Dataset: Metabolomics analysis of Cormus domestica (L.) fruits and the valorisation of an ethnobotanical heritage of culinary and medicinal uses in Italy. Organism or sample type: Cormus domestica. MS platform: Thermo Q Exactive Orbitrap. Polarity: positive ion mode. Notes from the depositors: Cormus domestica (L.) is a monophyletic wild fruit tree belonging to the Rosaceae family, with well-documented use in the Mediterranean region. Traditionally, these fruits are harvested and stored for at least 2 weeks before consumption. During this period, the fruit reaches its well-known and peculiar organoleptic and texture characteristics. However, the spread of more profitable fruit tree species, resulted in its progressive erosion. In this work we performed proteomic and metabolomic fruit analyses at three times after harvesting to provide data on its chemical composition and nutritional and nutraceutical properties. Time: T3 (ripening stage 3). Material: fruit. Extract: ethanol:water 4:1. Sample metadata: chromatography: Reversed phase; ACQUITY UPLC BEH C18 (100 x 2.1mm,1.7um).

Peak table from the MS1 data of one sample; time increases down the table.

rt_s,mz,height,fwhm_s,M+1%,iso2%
617,754.574,1.6e6,2,60,-
617,514.425,1.5e6,3,38,-
617,493.308,1.3e6,3,29,-
617,343.284,1.1e6,3,-,-
617,500.409,1.1e6,2,37,-
617,263.198,9.7e5,2,-,-
617,931.678,9.5e5,2,57,-
617,341.266,7.8e6,3,20,-
617,430.389,3.7e6,2,29,-
617,381.336,1.2e6,3,-,-
617,403.318,5.2e6,3,28,-
617,380.337,1.8e6,5,-,-
618,181.038,5.9e6,81,-,-
618,162.991,1.2e6,5,-,-
618,375.250,1.8e6,2,-,-
618,257.189,1.2e6,3,-,-
618,363.310,9.4e5,5,-,-
618,424.363,2.7e6,4,25,-
618,473.344,7.4e6,4,26,-
618,517.370,4.0e6,5,30,-
618,468.389,2.9e6,4,27,-
618,467.349,1.4e6,3,39,-
618,600.467,1.2e6,5,-,-
619,556.441,1.9e6,5,29,-
619,483.381,1.5e6,2,39,-
619,292.203,6.6e6,3,-,-
619,354.172,2.1e6,2,-,-
619,141.958,1.4e6,12,-,-
619,299.305,7.1e6,2,21,-
619,237.221,6.6e6,2,17,-
619,362.166,5.2e6,2,21,56
619,561.396,3.0e6,5,-,-
619,512.415,2.7e6,5,28,-
619,219.210,2.3e6,2,-,-
619,285.290,2.2e6,2,-,-
619,366.162,1.9e6,2,-,-
619,406.187,1.8e6,2,-,-
619,354.249,1.8e6,2,-,-
619,412.204,9.2e5,2,-,-
620,344.217,6.4e6,2,20,-
620,322.222,2.2e6,2,-,-
620,273.221,1.3e6,2,-,-
620,313.321,1.2e6,2,-,-
620,605.423,2.1e6,5,35,-
620,649.449,1.5e6,5,-,-
620,610.309,1.3e6,2,-,-
620,271.658,9.6e5,2,-,-
621,279.647,4.3e6,2,33,-
621,291.630,1.0e6,2,-,-
621,500.274,5.4e6,2,24,-
621,258.623,2.5e6,2,30,-
621,302.245,2.8e6,2,16,-
621,280.263,1.7e6,3,-,-
621,329.245,1.4e6,2,-,-
621,161.059,1.0e6,3,-,-
621,522.256,9.3e5,2,-,-
622,313.177,3.2e6,2,18,-
622,277.214,2.1e6,2,-,-
622,179.070,1.5e6,3,-,-
622,325.235,3.3e6,2,20,-
622,375.250,2.3e6,2,20,-
622,326.200,1.7e6,2,-,-
622,427.245,9.4e5,2,-,-
623,367.282,7.6e6,4,23,-
623,425.287,7.5e6,2,28,-
623,253.214,4.3e6,2,13,-
623,399.358,1.3e6,2,27,-
623,421.340,1.2e6,2,24,-
623,493.328,2.3e6,2,33,-
623,279.232,1.2e6,6,-,-
623,371.219,1.2e6,2,-,-
624,374.302,1.7e6,2,22,-
624,376.318,1.0e6,2,25,-
624,433.328,9.9e5,3,-,-
624,439.303,1.3e6,2,24,-
624,162.991,1.1e6,4,-,-
624,275.258,2.8e6,2,19,-
624,629.402,2.1e6,2,42,-
624,377.302,1.2e6,3,32,-
625,295.263,1.9e6,6,21,-
625,439.266,1.3e6,2,-,-
625,424.363,1.5e6,3,32,-
625,380.337,1.3e6,2,-,-
625,336.310,1.2e6,2,-,-
625,467.298,1.1e6,2,32,-
625,319.284,1.1e6,2,-,-
625,385.292,8.0e6,2,22,-
625,429.318,5.9e6,2,23,-
625,677.371,1.7e6,2,36,-
625,561.396,1.4e6,2,32,-
625,468.389,1.3e6,2,26,-
625,556.441,9.2e5,2,-,-
626,473.344,3.7e6,2,30,-
626,465.282,3.1e6,4,25,-
626,517.370,2.1e6,3,30,-
626,512.415,1.2e6,2,31,-
626,307.226,1.3e6,4,22,-
626,679.417,9.9e5,2,66,-
626,361.235,1.9e6,3,24,-
626,162.991,1.1e6,4,-,-
627,267.229,1.1e6,4,-,-
627,335.221,1.0e6,4,-,-
627,324.289,9.9e5,2,-,-
627,357.203,3.4e6,3,20,-
627,346.271,3.0e6,2,23,-
627,305.245,1.5e6,5,-,-
627,279.232,1.1e6,2,-,-
628,315.252,3.4e6,2,-,-
628,321.240,1.3e6,3,-,-
628,431.349,9.9e5,5,-,-
628,109.101,1.4e6,3,-,-
628,114.091,1.1e6,6,-,-
628,500.190,1.0e6,3,-,-
628,311.306,4.3e6,2,24,-
628,299.237,2.7e6,2,35,-
628,184.169,2.1e6,3,-,-
628,210.185,1.7e6,2,-,-
628,196.169,1.6e6,2,-,-
628,643.472,1.5e6,2,41,-
628,224.201,1.4e6,2,-,-
628,141.958,1.3e6,6,-,-
629,245.226,7.3e6,2,19,-
629,388.182,6.0e6,3,21,60
629,348.238,4.3e6,3,26,20
629,339.337,3.5e6,2,24,-
629,380.188,2.5e6,2,27,53
629,198.185,2.3e6,2,-,-
629,75.560,2.2e6,3,-,-
629,432.203,2.1e6,3,25,-
629,170.154,2.0e6,2,-,-
629,438.220,1.8e6,3,24,-
629,156.138,1.7e6,3,-,-
629,142.122,1.6e6,2,-,-
629,438.865,1.4e6,1,-,-
629,297.291,1.3e6,2,-,-
629,70.065,1.3e6,2,-,-
629,128.107,1.2e6,3,-,-
629,312.288,1.1e6,2,-,-
629,379.190,1.1e6,2,-,-
629,165.164,9.3e5,2,-,-
629,392.177,2.6e6,2,28,-
629,227.125,1.3e6,63,-,-
629,182.154,1.2e6,2,-,-
629,667.438,1.1e6,2,-,-
629,579.386,9.5e5,2,-,-
629,535.360,9.5e5,3,-,-
629,149.023,1.8e6,11,-,-
630,350.326,1.9e6,4,21,-
630,378.357,1.1e6,3,-,-
630,270.279,9.8e5,2,-,-
630,409.266,9.4e5,4,-,-
630,394.352,3.9e6,4,25,-
630,351.250,3.6e6,2,18,-
630,377.326,2.2e6,4,22,-
630,387.253,1.6e6,4,35,-
630,151.096,1.2e6,4,-,-
630,339.250,1.0e6,3,-,-
630,619.438,3.5e6,5,32,-
630,663.464,2.3e6,5,40,-
630,422.384,1.1e6,4,-,-
630,531.386,6.9e6,5,30,5
630,575.412,4.8e6,5,38,7
630,277.214,2.5e6,2,17,-
630,707.491,1.3e6,5,39,-
630,195.122,1.1e6,4,-,-
630,162.991,9.6e5,2,-,-
631,267.647,5.9e6,2,30,-
631,482.405,4.2e6,5,29,-
631,438.378,4.0e6,5,25,-
631,526.431,3.9e6,5,28,-
631,433.365,3.0e6,3,28,-
631,570.457,2.7e6,5,41,-
631,586.309,2.2e6,2,28,-
631,614.483,2.0e6,5,37,-
631,326.245,1.8e6,4,24,-
631,658.509,1.2e6,5,43,-
631,580.292,1.0e6,2,-,-
631,498.256,1.9e6,2,23,-
631,313.273,9.7e5,6,-,-
632,246.623,1.9e6,2,-,-
632,262.636,1.1e6,2,-,-
632,569.501,1.5e6,2,44,-
632,337.271,8.7e6,2,20,-
632,352.216,3.5e6,2,20,-
632,297.279,2.8e6,2,22,-
632,306.219,2.3e6,2,-,-
632,557.501,2.3e6,2,34,-
632,313.321,1.8e6,2,-,-
632,461.360,1.5e6,3,38,-
632,325.235,1.1e6,2,-,-
632,358.232,1.1e6,2,-,-
632,251.237,1.0e6,2,-,-
633,481.313,1.7e6,2,28,-
633,162.991,1.0e6,3,-,-
633,439.357,9.6e5,3,42,-
634,153.005,1.9e6,97,-,-
634,337.307,1.7e6,2,-,-
634,441.282,1.7e6,5,22,-
634,339.250,1.6e6,2,20,-
634,162.991,1.1e6,2,-,-
635,353.341,2.6e6,2,28,-
635,522.355,7.4e6,2,30,6
635,544.337,5.8e6,2,31,5
635,280.655,3.0e6,2,31,-
636,351.250,2.3e6,3,13,-
636,372.310,2.0e6,2,19,-
636,393.240,1.6e6,2,-,-
636,439.236,1.3e6,2,-,-
636,480.308,1.4e6,2,-,-
637,177.007,3.0e6,97,-,-
637,162.991,1.0e6,3,-,-
637,141.958,1.3e6,8,-,-
637,322.271,9.4e5,2,-,-
637,306.279,3.8e6,3,22,-
638,311.255,6.1e6,2,18,-
638,417.297,1.7e6,2,23,-
638,184.973,1.6e6,14,-,-
638,479.349,5.5e6,3,34,6
638,191.179,3.6e6,3,13,-
638,637.428,2.8e6,3,45,-
638,681.454,2.0e6,2,45,-
638,282.221,1.9e6,3,25,-
638,501.331,1.8e6,3,30,-
638,632.473,1.5e6,2,39,-
638,725.481,1.3e6,2,-,-
638,400.311,1.3e6,3,-,-
638,394.353,1.1e6,2,-,-
638,676.499,1.0e6,2,-,-
638,549.376,4.1e6,3,36,-
638,593.402,4.0e6,2,37,-
638,461.323,3.5e6,2,31,-
638,588.447,1.5e6,2,38,-
638,467.297,1.2e6,4,32,-
638,162.991,1.1e6,2,-,-
639,301.321,4.2e6,2,21,-
639,294.219,4.1e6,3,27,10
639,505.349,3.9e6,3,37,-
639,287.305,1.5e6,2,-,-
639,544.420,1.4e6,2,30,-
639,315.337,1.0e6,2,-,-
639,500.394,1.0e6,2,40,-
639,398.205,1.0e6,2,-,-
639,346.232,2.5e6,2,26,-
639,372.241,2.0e6,2,-,-
639,396.208,1.7e6,2,-,-
639,368.425,1.7e6,2,34,-
639,408.203,1.4e6,2,-,-
639,356.264,1.1e6,2,-,-
639,405.333,4.4e6,3,29,-
639,449.360,2.3e6,5,36,-
639,117.989,1.5e6,45,-,-
640,316.261,1.6e6,3,17,-
640,295.263,1.2e6,3,-,-
640,88.112,7.1e6,44,-,-
640,401.266,2.9e6,2,24,-
640,457.367,1.5e6,4,32,-
640,379.283,1.2e6,2,-,-
640,177.164,1.1e6,3,-,-
640,376.318,1.0e6,2,-,-
640,122.975,1.0e6,46,-,-
640,415.188,9.3e5,2,-,-
641,220.934,2.8e6,14,-,-
641,152.947,1.7e6,43,-,-
641,134.996,8.8e6,98,-,-
641,135.032,5.0e6,98,-,-
641,325.271,5.0e6,5,21,-
641,445.364,2.8e6,3,30,-
641,481.247,1.0e6,2,-,-
642,313.273,2.8e6,2,19,-
642,540.446,2.2e6,3,-,-
642,633.454,1.6e6,6,35,-
642,584.472,1.4e6,3,38,-
642,331.284,1.4e6,1,-,-
642,415.236,1.3e6,2,-,-
642,162.991,1.0e6,8,-,-
642,244.901,1.0e6,13,-,-
642,501.375,5.9e6,6,-,-
642,545.401,3.8e6,6,31,-
642,348.287,1.4e6,2,-,-
642,104.107,1.3e6,2,-,-
642,290.245,6.7e6,2,17,-
642,408.368,2.2e6,4,-,-
642,496.420,2.2e6,3,26,-
642,452.394,2.0e6,2,29,-
642,364.342,1.3e6,2,-,-
642,268.263,8.3e6,2,20,-
643,328.340,5.8e6,3,-,-
643,382.279,3.7e6,3,-,-
643,381.207,2.1e6,3,-,-
643,677.479,1.2e6,5,-,-
643,441.888,7.1e6,2,65,-
643,350.253,4.3e6,3,29,-
643,383.204,1.6e6,14,-,-
643,458.185,1.4e6,2,-,-
643,484.324,1.4e6,2,-,-
643,314.305,1.2e6,2,-,-
643,362.219,1.1e6,3,-,-
643,342.355,1.1e6,3,-,-
643,647.502,5.9e6,2,56,-
643,76.064,4.9e6,2,-,-
643,70.568,4.8e6,2,-,-
643,723.159,2.7e6,1,127,-
643,73.239,2.5e6,2,-,-
643,574.535,1.9e6,2,80,-
643,226.216,1.9e6,2,-,-
643,928.772,1.8e6,2,64,-
643,631.525,1.7e6,2,63,-
643,198.185,1.6e6,2,-,-
643,301.700,1.5e6,2,-,-
643,306.854,1.5e6,2,-,-
643,284.596,1.5e6,2,-,-
643,184.169,1.4e6,2,-,-
643,70.819,1.1e6,2,-,-
643,149.132,1.1e6,2,-,-
643,628.498,1.1e6,6,-,-
643,663.476,1.0e6,2,-,-
643,156.138,1.0e6,2,-,-
643,73.238,9.8e5,2,-,-
644,301.252,6.0e6,3,50,-
644,247.242,5.7e6,2,16,-
644,582.523,3.3e6,2,106,-
644,305.279,2.5e6,2,-,-
644,671.469,2.4e6,2,60,70
644,212.201,2.1e6,2,-,-
644,325.322,1.8e6,3,-,-
644,240.232,1.4e6,2,-,-
644,279.990,1.3e6,2,-,-
644,71.085,1.3e6,2,-,-
644,83.085,1.3e6,2,-,-
644,76.315,1.1e6,3,-,-
644,170.154,1.1e6,2,-,-
644,247.169,9.4e5,1,-,-
644,313.320,5.3e6,3,21,-
644,361.235,4.0e6,3,-,-
644,440.236,4.0e6,3,18,-
644,382.203,3.9e6,3,-,-
644,394.193,3.4e6,3,-,-
644,356.279,3.0e6,3,-,-
644,384.204,2.1e6,3,-,-
644,800.615,2.0e6,2,67,-
644,437.341,1.6e6,2,-,-
644,427.389,1.2e6,1,-,-
644,128.107,1.0e6,2,-,-
644,383.282,1.0e6,3,-,-
644,329.344,9.9e5,2,-,-
644,519.344,4.1e6,2,40,-
644,434.218,3.6e6,3,24,-
644,447.344,2.8e6,3,31,-
644,589.427,2.6e6,5,38,-
644,502.379,1.9e6,5,-,-
644,502.206,1.8e6,3,-,-
644,465.355,1.2e6,2,-,-
645,341.353,4.8e6,4,-,-
645,634.537,2.2e6,2,38,-
645,313.273,1.2e6,3,-,-
646,415.236,2.7e6,2,23,-
646,421.253,2.2e6,2,24,-
646,339.289,2.0e6,2,31,-
646,357.299,1.8e6,2,-,-
646,348.310,1.4e6,2,-,-
646,441.252,1.1e6,2,-,-
646,447.269,9.4e5,2,-,-
646,573.532,3.7e6,2,-,-
646,331.284,2.4e6,2,-,-
646,354.231,1.5e6,2,-,-
647,347.255,1.9e6,4,-,-
647,325.211,3.9e6,2,20,-
648,319.194,2.3e6,2,24,-
648,343.161,1.7e6,2,20,51
648,365.200,1.3e6,2,23,-
648,400.305,1.2e6,2,-,-
648,393.198,1.1e6,2,-,-
648,135.080,1.1e6,2,-,-
648,249.185,6.0e6,2,18,-
648,361.234,4.5e6,3,22,-
648,356.279,2.4e6,2,23,-
648,384.310,1.4e6,2,24,-
648,265.180,1.2e6,3,-,-
648,483.380,2.4e6,2,30,-
649,302.246,9.8e5,5,-,-
649,447.269,1.6e6,2,-,-
649,308.295,8.5e6,2,23,-
649,369.297,3.4e6,2,23,-
649,325.271,3.3e6,2,20,-
649,374.326,2.9e6,2,21,-
649,357.300,2.9e6,2,26,-
649,441.252,2.1e6,2,21,-
649,395.255,2.1e6,2,24,-
649,337.271,1.3e6,3,-,-
649,339.289,1.3e6,2,-,-
649,346.250,9.7e5,2,-,-
650,292.261,6.7e6,2,20,-
650,270.279,6.1e6,2,20,-
650,509.360,1.8e6,2,34,-
650,466.534,2.2e6,2,40,-
651,408.308,5.3e6,2,25,-
651,228.196,3.6e6,2,13,-
651,250.177,2.5e6,2,14,-
652,475.412,1.2e6,3,33,-
652,524.371,1.1e6,2,25,-
